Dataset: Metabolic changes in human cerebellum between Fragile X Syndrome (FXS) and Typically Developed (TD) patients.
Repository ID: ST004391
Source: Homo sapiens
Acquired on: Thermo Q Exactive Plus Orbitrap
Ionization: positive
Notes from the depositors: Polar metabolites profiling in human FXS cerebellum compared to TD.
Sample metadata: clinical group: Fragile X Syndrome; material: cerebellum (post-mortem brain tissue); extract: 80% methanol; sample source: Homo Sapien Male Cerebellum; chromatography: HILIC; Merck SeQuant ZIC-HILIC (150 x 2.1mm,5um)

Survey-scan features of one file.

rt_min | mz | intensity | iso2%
11.58 | 884.733 | 4.6e4 | -
11.58 | 153.091 | 2.9e4 | -
11.58 | 73.077 | 2.6e4 | -
11.61 | 884.787 | 8.7e4 | -
11.61 | 988.348 | 8.0e4 | -
11.61 | 989.644 | 3.7e4 | -
11.63 | 989.114 | 7.7e4 | -
11.66 | 933.998 | 8.6e4 | -
11.66 | 144.102 | 7.5e4 | -
11.66 | 884.577 | 6.0e4 | -
11.66 | 987.756 | 5.9e4 | -
11.66 | 932.714 | 4.1e4 | -
11.66 | 136.076 | 2.5e4 | -
11.68 | 933.552 | 7.4e4 | -
11.68 | 991.294 | 2.4e4 | -
11.70 | 143.154 | 2.7e4 | -
11.70 | 200.863 | 2.6e4 | -
11.70 | 138.091 | 2.3e4 | -
11.70 | 437.345 | 2.2e4 | -
11.73 | 933.942 | 9.0e4 | -
11.73 | 212.104 | 4.4e4 | -
11.73 | 132.077 | 3.6e4 | -
11.73 | 300.906 | 3.6e4 | -
11.73 | 418.379 | 3.2e4 | -
11.73 | 166.086 | 2.6e4 | -
11.75 | 884.680 | 4.3e4 | -
11.75 | 172.112 | 3.2e4 | -
11.75 | 712.078 | 3.0e4 | -
11.75 | 140.996 | 2.5e4 | -
11.78 | 933.664 | 8.2e4 | -
11.78 | 134.081 | 4.8e4 | -
11.78 | 139.087 | 2.8e4 | -
11.78 | 353.207 | 2.3e4 | -
11.78 | 219.027 | 2.0e4 | -
11.78 | 105.045 | 2.0e4 | -
11.80 | 156.918 | 2.9e4 | -
11.80 | 122.077 | 2.0e4 | -
11.80 | 126.078 | 2.0e4 | -
11.82 | 158.992 | 2.9e4 | -
11.82 | 124.059 | 2.5e4 | -
11.82 | 294.206 | 2.4e4 | -
11.82 | 114.055 | 2.0e4 | -
11.85 | 176.092 | 3.1e4 | -
11.85 | 147.055 | 3.1e4 | -
11.85 | 124.076 | 2.9e4 | -
11.85 | 256.175 | 2.1e4 | -
11.87 | 212.085 | 5.3e4 | -
11.87 | 136.087 | 2.8e4 | -
11.87 | 247.897 | 2.6e4 | -
11.87 | 236.868 | 2.4e4 | -
11.87 | 195.138 | 2.1e4 | -
11.87 | 197.154 | 1.9e4 | -
11.90 | 933.608 | 5.9e4 | -
11.90 | 254.898 | 3.0e4 | -
11.90 | 182.009 | 2.7e4 | -
11.92 | 134.081 | 4.4e4 | -
11.92 | 152.107 | 2.5e4 | -
11.92 | 116.976 | 2.4e4 | -
11.92 | 173.156 | 2.0e4 | -
11.95 | 88.079 | 3.5e4 | -
11.95 | 188.092 | 2.5e4 | -
11.95 | 137.025 | 2.3e4 | -
11.95 | 180.138 | 2.2e4 | -
11.97 | 201.976 | 4.9e4 | -
11.97 | 185.117 | 2.5e4 | -
11.97 | 213.148 | 2.4e4 | -
11.99 | 134.081 | 4.0e4 | -
11.99 | 97.040 | 3.1e4 | -
11.99 | 228.123 | 2.6e4 | -
11.99 | 107.967 | 2.1e4 | -
11.99 | 256.263 | 2.0e4 | -
11.99 | 536.165 | 1.9e4 | -
12.02 | 215.094 | 2.9e4 | -
12.04 | 239.128 | 2.3e4 | -
12.04 | 294.227 | 2.1e4 | -
12.04 | 128.143 | 2.1e4 | -
12.07 | 89.073 | 3.4e4 | -
12.07 | 230.175 | 2.6e4 | -
12.07 | 211.169 | 2.4e4 | -
12.07 | 166.123 | 2.4e4 | -
12.07 | 560.470 | 2.3e4 | -
12.07 | 190.050 | 2.2e4 | -
12.09 | 309.041 | 3.5e4 | -
12.09 | 180.902 | 2.7e4 | -
12.09 | 258.170 | 2.5e4 | -
12.09 | 437.345 | 2.5e4 | -
12.09 | 753.517 | 2.0e4 | -
12.09 | 160.116 | 2.0e4 | -
12.11 | 143.154 | 2.2e4 | -
12.11 | 97.065 | 1.9e4 | -
12.14 | 132.089 | 3.2e4 | -
12.14 | 129.066 | 2.4e4 | -
12.14 | 120.066 | 2.3e4 | -
12.14 | 152.107 | 2.2e4 | -
12.14 | 224.881 | 2.1e4 | -
12.16 | 988.465 | 5.3e4 | -
12.16 | 73.077 | 2.6e4 | -
12.16 | 325.220 | 2.3e4 | -
12.16 | 114.055 | 2.2e4 | -
12.16 | 136.112 | 2.2e4 | -
12.16 | 198.185 | 2.0e4 | -
12.19 | 212.105 | 5.0e4 | -
12.19 | 187.096 | 2.3e4 | -
12.19 | 316.285 | 2.1e4 | -
12.19 | 134.118 | 2.0e4 | -
12.19 | 125.082 | 2.0e4 | -
12.21 | 333.169 | 2.0e4 | -
12.21 | 154.123 | 2.0e4 | -
12.24 | 308.007 | 3.2e4 | -
12.24 | 189.122 | 2.8e4 | -
12.24 | 142.098 | 2.5e4 | -
12.24 | 126.078 | 2.4e4 | -
12.26 | 94.066 | 2.8e4 | -
12.26 | 197.154 | 2.1e4 | -
12.26 | 236.868 | 1.9e4 | -
12.26 | 105.074 | 1.7e4 | -
12.28 | 610.183 | 2.4e4 | -
12.28 | 272.258 | 2.2e4 | -
12.28 | 126.103 | 1.9e4 | -
12.28 | 184.133 | 1.8e4 | -
12.31 | 200.128 | 3.6e4 | -
12.31 | 139.075 | 3.3e4 | -
12.31 | 258.939 | 3.2e4 | -
12.31 | 249.929 | 2.5e4 | -
12.31 | 117.066 | 2.2e4 | -
12.33 | 255.097 | 5.8e4 | -
12.33 | 126.091 | 2.8e4 | -
12.33 | 168.102 | 2.3e4 | -
12.36 | 988.641 | 4.4e4 | -
12.36 | 196.876 | 3.0e4 | -
12.36 | 219.174 | 3.0e4 | -
12.36 | 212.082 | 2.7e4 | -
12.36 | 143.118 | 2.7e4 | -
12.36 | 137.025 | 2.4e4 | -
12.36 | 290.269 | 2.2e4 | -
12.36 | 155.957 | 2.1e4 | -
12.36 | 122.077 | 2.0e4 | -
12.38 | 173.165 | 2.1e4 | -
12.41 | 137.071 | 7.0e4 | -
12.41 | 156.158 | 2.7e4 | -
12.41 | 81.070 | 2.6e4 | -
12.43 | 365.105 | 2.9e4 | -
12.43 | 174.112 | 2.6e4 | -
12.43 | 285.181 | 2.5e4 | -
12.43 | 198.962 | 2.3e4 | -
12.43 | 235.080 | 1.8e4 | -
12.45 | 212.106 | 5.8e4 | -
12.45 | 190.050 | 2.6e4 | -
12.45 | 184.181 | 2.2e4 | -
12.45 | 239.128 | 2.1e4 | -
12.48 | 74.099 | 7.1e4 | -
12.48 | 244.059 | 5.9e4 | -
12.48 | 87.056 | 3.2e4 | -
12.48 | 141.051 | 2.8e4 | -
12.48 | 285.200 | 2.7e4 | -
12.48 | 437.345 | 1.9e4 | -
12.50 | 191.077 | 6.8e4 | -
12.50 | 246.054 | 3.1e4 | -
12.50 | 231.069 | 2.1e4 | -
12.53 | 191.103 | 8.7e4 | -
12.53 | 225.014 | 2.6e4 | -
12.53 | 399.250 | 2.4e4 | -
12.53 | 126.103 | 2.2e4 | -
12.53 | 182.190 | 2.0e4 | -
12.53 | 116.976 | 1.9e4 | -
12.55 | 333.169 | 3.3e4 | -
12.55 | 307.948 | 3.0e4 | -
12.55 | 153.102 | 2.9e4 | -
12.55 | 238.936 | 2.2e4 | -
12.55 | 183.186 | 1.9e4 | -
12.57 | 246.181 | 4.8e4 | -
12.57 | 182.118 | 2.3e4 | -
12.60 | 181.122 | 3.4e4 | -
12.60 | 120.089 | 2.2e4 | -
12.62 | 988.586 | 3.3e4 | -
12.62 | 256.263 | 2.8e4 | -
12.62 | 164.092 | 2.6e4 | -
12.62 | 216.878 | 2.5e4 | -
12.65 | 247.897 | 2.7e4 | -
12.65 | 159.157 | 2.0e4 | -
12.65 | 708.512 | 1.9e4 | -
12.67 | 988.761 | 4.1e4 | -
12.67 | 98.985 | 2.8e4 | -
12.67 | 114.055 | 2.3e4 | -
12.70 | 212.085 | 5.9e4 | -
12.70 | 210.197 | 1.9e4 | -
12.72 | 73.077 | 2.6e4 | -
12.72 | 190.050 | 2.4e4 | -
12.72 | 166.065 | 2.3e4 | -
12.74 | 779.700 | 5.8e4 | -
12.74 | 124.041 | 4.3e4 | -
12.74 | 208.133 | 2.6e4 | -
12.77 | 219.027 | 2.7e4 | -
12.77 | 308.007 | 2.3e4 | -
12.77 | 236.868 | 2.1e4 | -
12.79 | 149.096 | 2.4e4 | -
12.79 | 182.191 | 2.0e4 | -
12.79 | 212.033 | 2.0e4 | -
12.82 | 344.059 | 9.7e4 | -
12.82 | 714.475 | 8.1e4 | -
